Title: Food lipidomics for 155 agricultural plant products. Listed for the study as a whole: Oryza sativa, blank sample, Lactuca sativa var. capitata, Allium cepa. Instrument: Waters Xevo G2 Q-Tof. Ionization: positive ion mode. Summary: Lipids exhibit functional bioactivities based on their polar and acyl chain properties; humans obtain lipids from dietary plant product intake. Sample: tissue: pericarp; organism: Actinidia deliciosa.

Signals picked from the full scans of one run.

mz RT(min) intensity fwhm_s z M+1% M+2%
190.958 1.26 6.1e2 4 - - -
636.382 1.26 6.0e2 3 - - -
182.982 1.26 4.3e2 2 - - -
177.053 1.26 3.9e2 2 - - -
630.473 1.26 8.3e2 3 - - -
299.221 1.27 8.9e2 3 - - -
215.020 1.27 4.1e2 2 - - -
111.092 1.27 3.1e2 2 - - -
498.381 1.27 4.4e2 2 - - -
215.017 1.27 3.2e2 5 - - -
719.534 1.27 3.0e2 2 - - -
407.331 1.27 3.0e2 2 - - -
205.087 1.28 6.8e2 2 - - -
188.958 1.28 6.5e2 5 - - -
150.030 1.28 5.6e2 4 - - -
511.331 1.28 5.1e2 2 - - -
472.356 1.28 4.2e2 2 - - -
267.171 1.28 2.8e2 4 - - -
732.558 1.28 5.3e2 2 - - -
506.376 1.28 4.8e2 3 - - -
675.496 1.28 3.4e2 3 - - -
762.557 1.28 4.8e2 1 - - -
190.961 1.28 4.1e2 1 - - -
267.166 1.29 4.4e2 3 - - -
407.324 1.29 2.9e2 2 - - -
316.285 1.29 1.0e3 5 - - -
265.146 1.29 3.8e2 1 - - -
507.380 1.29 3.1e2 2 - - -
542.430 1.30 7.7e2 3 - - -
498.389 1.30 3.0e2 2 - - -
487.342 1.30 3.0e2 4 - - -
299.218 1.31 7.6e2 1 - - -
454.333 1.31 7.2e2 3 1 29 -
489.364 1.31 6.8e2 3 - - -
490.354 1.31 5.5e2 3 - - -
511.337 1.31 4.2e2 3 - - -
196.996 1.31 4.0e2 2 - - -
688.503 1.31 3.0e2 2 - - -
520.397 1.31 3.8e2 1 - - -
520.335 1.31 3.0e2 3 - - -
